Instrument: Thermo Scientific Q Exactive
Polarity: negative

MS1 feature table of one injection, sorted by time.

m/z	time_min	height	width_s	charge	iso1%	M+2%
134.865	1.03	1.9e5	3	-	-	-
252.942	1.06	8.7e4	12	-	-	-
229.009	1.08	1.3e5	21	-	-	-
197.958	1.08	1.3e5	13	-	-	-
242.961	1.09	4.6e4	10	-	-	-
258.975	1.10	9.1e4	15	-	-	-
302.928	1.10	7.9e4	12	1	19	-
276.978	1.10	6.6e4	15	-	-	-
344.975	1.10	5.5e4	12	-	-	-
301.932	1.10	4.2e4	11	-	-	-
199.954	1.13	4.6e4	13	-	-	-
241.001	1.14	8.4e4	15	-	-	-
275.935	1.15	4.5e4	13	-	-	-
380.905	1.16	7.6e4	15	1	23	13
330.919	1.18	7.8e4	26	1	20	-
329.153	1.20	7.3e4	15	1	18	-
300.968	1.21	1.3e5	13	-	-	-
312.908	1.21	9.4e4	13	1	21	38
189.030	1.21	4.1e4	69	-	-	-
276.932	1.22	2.0e5	13	-	-	-
336.898	1.22	1.1e5	56	-	-	-
258.921	1.22	1.1e5	12	-	-	-
118.918	1.22	7.9e4	35	-	-	-
222.991	1.22	7.3e4	14	-	-	-
108.022	1.24	5.2e4	10	-	-	-
206.942	1.24	4.8e4	24	-	-	-
239.060	1.26	6.0e4	30	-	-	-
356.171	1.27	1.4e5	58	1	20	-
121.072	1.27	4.2e4	18	-	-	-
171.832	1.27	4.1e4	6	-	-	-
146.966	1.28	2.4e5	6	-	-	-
124.984	1.28	1.8e5	6	-	-	-
339.927	1.28	1.2e5	6	-	-	-
183.037	1.28	7.9e4	6	-	-	-
103.015	1.28	7.2e4	4	-	-	-
357.938	1.28	4.8e4	6	-	-	-
167.836	1.31	1.1e5	8	-	-	-
169.834	1.31	9.9e4	8	-	-	-
134.865	1.31	8.9e4	8	-	-	-
136.863	1.31	4.1e4	7	-	-	-
74.024	1.31	4.0e4	27	-	-	-
134.047	1.32	3.6e5	24	1	5	4
157.087	1.32	1.1e5	26	-	-	-
171.102	1.32	9.7e4	31	-	-	-
167.065	1.32	9.6e4	21	-	-	-
169.087	1.32	9.0e4	24	-	-	-
92.034	1.32	7.6e4	20	-	-	-
150.002	1.32	7.1e4	26	-	-	-
125.097	1.32	5.0e4	19	-	-	-
143.071	1.33	1.2e5	28	1	8	10
105.038	1.33	8.3e4	22	-	-	-
151.040	1.33	8.0e4	27	-	-	-
114.020	1.33	5.7e4	28	-	-	-
100.004	1.33	4.8e4	21	-	-	-
128.035	1.33	4.8e4	23	-	-	-
108.022	1.33	4.3e4	17	-	-	-
116.072	1.34	4.1e5	22	1	6	-
142.051	1.34	4.2e4	30	-	-	-
185.118	1.34	4.0e4	21	-	-	-
156.991	1.35	7.1e4	56	-	-	-
72.009	1.35	5.0e4	43	-	-	-
122.033	1.36	2.6e5	99	1	3	-
131.090	1.36	6.3e4	17	-	-	-
120.987	1.36	4.6e4	7	-	-	-
227.087	1.36	4.3e4	19	-	-	-
111.020	1.38	1.1e5	24	-	-	-
121.072	1.38	5.1e4	22	-	-	-
134.025	1.38	4.0e4	26	-	-	-
137.986	1.43	7.3e4	78	-	-	-
208.934	1.54	3.0e5	43	-	-	-
250.981	1.54	5.7e4	61	-	-	-
210.931	1.55	1.2e5	43	-	-	-
136.026	1.61	5.1e4	100	-	-	-
235.953	1.63	3.6e5	75	-	-	-
236.953	1.63	4.4e4	76	-	-	-
179.038	1.70	2.4e5	27	-	-	-
313.931	1.70	4.6e4	66	-	-	-
163.015	1.85	5.2e4	74	-	-	-
649.125	1.91	7.8e4	9	1	33	-
298.943	1.95	3.2e5	9	1	5	5
489.277	1.95	1.3e5	8	1	29	-
179.038	1.96	2.4e5	17	-	-	-
239.997	1.96	1.5e5	14	-	-	-
98.949	1.96	7.6e4	15	-	-	-
217.976	1.98	6.5e4	9	-	-	-
473.282	1.99	1.5e5	10	1	28	-
98.956	1.99	4.7e4	12	-	-	-
220.968	1.99	4.4e4	9	-	-	-
307.195	1.99	4.3e4	8	-	-	-
200.986	2.00	1.8e5	11	1	8	-
215.997	2.02	1.5e5	10	1	8	-
218.979	2.02	1.4e5	10	1	8	8
485.282	2.04	3.9e5	8	1	29	5
250.145	2.04	2.1e5	9	1	13	-
187.007	2.04	9.8e4	10	1	11	-
328.065	2.04	4.0e4	11	-	-	-
172.991	2.05	4.2e5	10	1	7	4
339.200	2.05	3.2e5	9	1	18	4
224.002	2.05	6.2e4	11	-	-	-
158.987	2.05	5.1e4	10	-	-	-
315.137	2.07	4.3e5	8	1	17	-
297.153	2.07	2.9e5	8	1	16	5
227.997	2.07	5.7e4	12	-	-	-
148.906	2.07	4.8e4	21	-	-	-
283.110	2.08	1.2e5	8	1	16	-
229.959	2.10	9.6e4	12	-	-	-
230.997	2.10	5.1e4	11	-	-	-
212.002	2.10	4.4e4	12	-	-	-
314.975	2.11	7.3e4	11	-	-	-
473.306	2.11	4.3e4	7	1	39	-
188.905	2.12	6.8e4	23	-	-	-
188.002	2.12	5.6e4	11	-	-	-
156.012	2.12	5.4e4	9	-	-	-
230.013	2.13	7.8e4	10	1	13	-
300.870	2.13	4.1e4	19	-	-	-
243.992	2.15	2.4e5	12	1	8	4
224.997	2.15	4.0e4	10	-	-	-
239.013	2.16	2.8e5	10	1	8	4
259.969	2.16	5.1e4	13	-	-	-
217.017	2.18	1.7e5	10	1	9	-
203.002	2.21	9.7e4	10	-	-	-
126.953	2.23	1.1e5	4	-	-	-
239.129	2.23	8.5e4	7	-	-	-
248.080	2.25	7.4e4	6	2	25	-
181.017	2.28	9.2e4	6	1	16	-
179.038	2.29	2.9e5	17	-	-	-
196.994	2.29	1.2e5	79	-	-	-
194.906	2.30	1.1e5	20	-	-	-
137.024	2.30	9.3e4	20	-	-	-
84.951	2.30	4.3e4	10	-	-	-
82.954	2.32	1.1e5	12	-	-	-
367.358	2.34	5.3e4	6	1	28	-
295.609	2.35	6.0e4	6	2	26	-
339.327	2.38	6.5e4	6	1	25	-
168.066	2.38	5.5e4	12	-	-	-
263.013	2.38	4.0e4	7	-	-	-
311.295	2.39	4.1e5	5	1	22	-
150.056	2.39	7.8e4	26	-	-	-
329.248	2.40	1.7e5	6	1	24	-
297.280	2.40	7.7e4	5	-	-	-
278.000	2.40	6.9e4	82	-	-	-
124.984	2.40	6.8e4	18	-	-	-
118.918	2.40	4.9e4	11	-	-	-
309.280	2.40	4.6e4	5	-	-	-
301.217	2.41	2.1e5	12	1	25	-
379.252	2.41	1.7e5	6	1	17	-
138.056	2.41	1.4e5	9	-	-	-
305.248	2.41	9.8e4	5	1	28	-
567.535	2.41	8.5e4	4	1	42	-
307.264	2.41	5.7e4	5	-	-	-
101.024	2.42	3.0e5	22	-	-	-
76.970	2.42	2.2e5	26	-	-	-
343.285	2.42	1.9e5	5	1	20	14
134.894	2.42	1.1e5	33	-	-	-
105.046	2.42	5.8e4	97	-	-	-
177.996	2.42	4.7e4	6	-	-	-
110.958	2.43	2.7e5	6	-	-	-
287.611	2.43	7.7e4	5	2	33	-
120.020	2.43	5.2e4	53	-	-	-
171.012	2.43	4.9e4	6	-	-	-
209.129	2.43	4.7e4	5	-	-	-
539.504	2.44	1.8e5	5	1	40	-
187.107	2.44	7.8e4	100	-	-	-
183.049	2.44	6.1e4	6	-	-	-
417.904	2.44	4.3e4	16	-	-	-
283.114	2.45	2.8e5	3	-	-	-
283.418	2.45	2.5e5	8	-	-	-
93.034	2.45	9.7e4	45	-	-	-
277.217	2.45	7.5e4	6	-	-	-
309.170	2.45	6.4e4	5	-	-	-
393.241	2.45	5.9e4	6	-	-	-
301.238	2.45	4.1e4	5	-	-	-
351.221	2.46	2.9e5	5	1	17	-
91.022	2.46	2.3e5	3	-	-	-
511.472	2.46	2.1e5	5	1	35	-
253.217	2.46	1.8e5	6	1	21	-
339.927	2.46	9.9e4	17	-	-	-
107.050	2.46	6.1e4	8	-	-	-
81.046	2.46	4.2e4	20	-	-	-
254.030	2.46	4.0e4	5	-	-	-
163.040	2.47	2.9e5	7	1	13	-
256.366	2.47	1.4e5	5	-	-	-
256.104	2.47	1.0e5	3	-	-	-
200.119	2.47	5.0e4	97	-	-	-
241.217	2.48	4.0e5	6	1	18	-
161.108	2.48	4.5e4	88	-	-	-
149.024	2.49	1.8e5	6	-	-	-
251.013	2.49	1.2e5	8	-	-	-
201.149	2.49	5.0e4	5	-	-	-
357.938	2.49	4.3e4	17	-	-	-
968.223	2.50	6.6e4	6	1	61	45
156.066	2.50	4.5e4	5	-	-	-
299.201	2.51	3.7e5	6	1	20	-
894.205	2.51	6.1e4	7	1	89	74
313.238	2.51	4.5e4	5	-	-	-
527.446	2.51	4.1e4	7	-	-	-
236.105	2.52	2.1e5	5	1	13	-
356.171	2.52	1.9e5	5	1	17	-
773.587	2.52	1.9e5	7	1	55	21
221.155	2.52	1.5e5	5	1	16	-
501.431	2.52	8.4e4	7	1	42	-
820.186	2.52	7.8e4	7	1	68	44
915.598	2.52	7.4e4	7	1	67	-
669.531	2.52	7.2e4	6	1	41	-
220.147	2.52	5.6e4	7	-	-	-
277.181	2.52	5.4e4	5	-	-	-
329.152	2.52	5.1e4	4	-	-	-
529.853	2.52	4.2e4	3	-	-	-
605.478	2.52	4.1e4	7	-	-	-
213.186	2.53	1.6e5	6	-	-	-
180.030	2.53	6.2e4	14	-	-	-
164.974	2.53	6.1e4	4	-	-	-
297.243	2.54	3.8e5	5	1	18	-
473.399	2.55	4.2e5	7	1	34	5
599.489	2.55	4.1e5	7	1	35	8
179.038	2.55	3.7e5	17	-	-	-
221.082	2.55	1.7e5	5	-	-	-
746.168	2.55	7.4e4	8	1	60	-
697.291	2.56	3.1e5	7	1	25	14
621.473	2.56	1.5e5	7	1	51	-
655.551	2.56	1.4e5	7	1	51	-
585.328	2.56	1.3e5	5	1	39	-
431.139	2.56	1.2e5	7	-	-	-
701.557	2.56	9.7e4	6	1	54	-
672.149	2.56	8.0e4	6	1	51	-
253.123	2.56	7.9e4	5	-	-	-
188.951	2.56	7.5e4	5	-	-	-
571.457	2.56	7.0e4	6	1	37	-
711.289	2.56	6.6e4	8	1	42	-
305.024	2.56	6.5e4	5	-	-	-
729.588	2.56	6.1e4	6	1	43	-
671.547	2.56	5.4e4	7	1	40	-
533.420	2.56	5.4e4	6	-	-	-
711.448	2.56	5.3e4	5	-	-	-
244.137	2.56	4.4e4	5	-	-	-
681.297	2.56	4.1e4	8	-	-	-
445.084	2.57	2.5e5	11	1	33	21
698.286	2.57	9.4e4	7	1	48	-
459.326	2.57	7.3e4	5	1	39	-
163.061	2.57	7.1e4	7	-	-	-
120.045	2.57	5.7e4	8	-	-	-
748.147	2.57	5.4e4	7	-	-	-
391.288	2.57	5.1e4	20	-	-	-
190.948	2.57	4.8e4	5	-	-	-
749.147	2.57	4.3e4	7	-	-	-
822.165	2.57	4.0e4	7	1	76	-
113.024	2.57	4.0e4	10	-	-	-
233.155	2.58	4.4e5	6	1	14	-
598.130	2.58	6.3e4	8	-	-	-
145.041	2.58	4.9e4	76	-	-	-
157.024	2.58	4.5e4	19	-	-	-
269.212	2.59	3.3e5	5	1	17	-
135.045	2.59	1.7e5	100	-	-	-
132.045	2.59	1.5e5	69	-	-	-
595.541	2.59	7.3e4	6	1	45	-
655.421	2.59	5.6e4	7	-	-	-
168.030	2.59	5.4e4	9	-	-	-
505.105	2.59	4.5e4	6	-	-	-
148.040	2.59	4.0e4	46	-	-	-
431.087	2.60	4.0e5	7	1	23	16
443.247	2.60	3.7e5	6	1	19	8
537.147	2.60	7.6e4	6	-	-	-
390.240	2.60	7.6e4	7	-	-	-
239.023	2.60	4.5e4	14	-	-	-
250.145	2.61	4.0e5	7	1	18	-
311.202	2.61	2.8e5	7	1	22	-
185.154	2.61	1.9e5	6	-	-	-
207.166	2.61	1.2e5	3	-	-	-
674.128	2.61	6.7e4	7	1	45	-
291.196	2.62	2.1e5	6	1	17	-
99.009	2.62	5.3e4	5	-	-	-
142.051	2.62	5.0e4	6	-	-	-
357.068	2.63	2.4e5	6	1	22	12
188.035	2.63	1.7e5	10	-	-	-
505.176	2.63	9.9e4	6	-	-	-
299.259	2.63	8.7e4	8	-	-	-
600.109	2.63	7.3e4	5	1	43	-
524.111	2.63	5.5e4	7	-	-	-
428.113	2.63	4.5e4	3	-	-	-
423.074	2.63	4.4e4	5	-	-	-
750.126	2.63	4.0e4	5	-	-	-
283.080	2.64	2.2e5	9	1	15	-
424.379	2.64	1.3e5	5	-	-	-
365.118	2.64	9.3e4	6	-	-	-
450.093	2.64	7.9e4	6	-	-	-
247.170	2.64	7.3e4	6	-	-	-
510.059	2.64	5.0e4	6	-	-	-
99.926	2.64	4.7e4	20	-	-	-
169.849	2.64	4.1e4	3	-	-	-
136.891	2.64	4.0e4	12	-	-	-
226.062	2.64	4.0e4	11	-	-	-
74.990	2.65	3.1e5	3	-	-	-
140.919	2.65	2.0e5	5	-	-	-
349.055	2.65	5.7e4	5	-	-	-
143.912	2.65	4.4e4	5	-	-	-
142.917	2.66	2.2e5	4	-	-	-
92.025	2.66	1.3e5	17	-	-	-
537.202	2.66	1.3e5	8	-	-	-
357.014	2.66	1.1e5	5	-	-	-
316.057	2.66	6.6e4	7	-	-	-
436.040	2.66	6.4e4	5	-	-	-
226.007	2.66	6.4e4	6	-	-	-
396.095	2.66	4.5e4	3	-	-	-
163.896	2.66	4.4e4	12	-	-	-
294.931	2.66	4.0e4	2	-	-	-
225.062	2.67	3.4e5	13	-	-	-
315.058	2.67	3.2e5	8	-	-	-
336.327	2.67	3.0e5	5	1	27	-
254.882	2.67	2.6e5	4	-	-	-
252.884	2.67	2.2e5	5	-	-	-
150.009	2.67	2.0e5	9	-	-	-
501.416	2.67	1.3e5	6	1	35	-
221.104	2.67	1.2e5	95	-	-	-
376.074	2.67	6.4e4	3	-	-	-
526.090	2.67	6.3e4	3	-	-	-
249.051	2.67	6.1e4	5	-	-	-
372.816	2.67	5.4e4	4	-	-	-
147.012	2.67	5.4e4	7	-	-	-
156.998	2.67	4.9e4	50	-	-	-
387.061	2.67	4.7e4	8	-	-	-
282.106	2.67	4.6e4	2	-	-	-
317.054	2.67	4.5e4	5	-	-	-
687.131	2.67	4.3e4	5	-	-	-
74.990	2.68	4.0e5	3	-	-	-
387.097	2.68	3.5e5	11	1	21	-
242.176	2.68	3.5e5	6	1	15	-
241.039	2.68	3.3e5	8	-	-	-
93.001	2.68	2.6e5	6	-	-	-
473.384	2.68	2.5e5	5	1	31	-
521.082	2.68	2.0e5	10	-	-	-
317.072	2.68	1.8e5	5	-	-	-
92.021	2.68	1.8e5	3	-	-	-
394.332	2.68	1.5e5	6	-	-	-
431.032	2.68	1.4e5	5	-	-	-
416.022	2.68	1.3e5	4	-	-	-
507.084	2.68	1.2e5	5	-	-	-
91.957	2.68	1.1e5	6	-	-	-
507.030	2.68	9.2e4	4	-	-	-
449.043	2.68	8.9e4	4	-	-	-
194.906	2.68	8.5e4	7	-	-	-
368.317	2.68	8.0e4	5	-	-	-
377.039	2.68	7.8e4	4	-	-	-
235.181	2.68	6.9e4	17	-	-	-
200.093	2.68	6.9e4	6	-	-	-
191.108	2.68	6.7e4	30	-	-	-
369.051	2.68	6.4e4	5	-	-	-
227.004	2.68	6.2e4	6	-	-	-
523.079	2.68	5.9e4	6	-	-	-
505.051	2.68	5.7e4	11	-	-	-
339.326	2.68	5.5e4	3	-	-	-
396.600	2.68	5.5e4	3	-	-	-
136.991	2.68	5.2e4	20	-	-	-
373.275	2.68	4.9e4	3	-	-	-
352.213	2.68	4.8e4	14	-	-	-
359.084	2.68	4.7e4	3	-	-	-
613.112	2.68	4.6e4	5	-	-	-
141.092	2.68	4.3e4	5	-	-	-
399.323	2.68	4.3e4	3	-	-	-
110.958	2.68	3.5e5	23	-	-	-
179.035	2.68	3.1e5	6	-	-	-
267.090	2.68	2.7e5	16	-	-	-
253.144	2.68	1.6e5	5	-	-	-
357.014	2.68	1.3e5	2	-	-	-
237.044	2.68	1.2e5	7	-	-	-
463.095	2.68	1.1e5	5	-	-	-
267.054	2.68	1.1e5	7	-	-	-
372.304	2.68	8.8e4	6	-	-	-
613.541	2.68	7.6e4	3	-	-	-
155.108	2.68	7.1e4	6	-	-	-
467.244	2.68	6.7e4	3	-	-	-
471.255	2.68	5.9e4	3	-	-	-
196.025	2.68	5.8e4	14	-	-	-
224.165	2.68	5.7e4	7	-	-	-
295.122	2.68	5.1e4	2	-	-	-
529.447	2.68	4.8e4	3	-	-	-
218.896	2.68	4.8e4	3	-	-	-
281.106	2.69	4.3e5	5	-	-	-
211.134	2.69	3.9e5	6	-	-	-
225.008	2.69	3.9e5	9	-	-	-
300.026	2.69	3.8e5	5	-	-	-
167.020	2.69	1.8e5	5	-	-	-
85.029	2.69	1.5e5	35	-	-	-
93.019	2.69	1.4e5	5	-	-	-
210.931	2.69	1.3e5	5	-	-	-
165.109	2.69	1.2e5	6	-	-	-
362.186	2.69	8.9e4	3	-	-	-
209.154	2.69	7.7e4	5	-	-	-
524.269	2.69	6.7e4	4	-	-	-
78.896	2.69	6.2e4	11	-	-	-
250.981	2.69	6.1e4	5	-	-	-
226.024	2.70	3.9e5	3	-	-	-
265.075	2.70	3.6e5	33	-	-	-
389.077	2.70	3.2e5	5	-	-	-
454.171	2.70	3.1e5	5	-	-	-
456.169	2.70	2.9e5	7	1	34	-
257.239	2.70	2.6e5	3	-	-	-
431.337	2.70	1.8e5	8	1	43	-
539.251	2.70	1.7e5	5	-	-	-
457.225	2.70	1.6e5	3	-	-	-
389.094	2.70	1.2e5	6	-	-	-
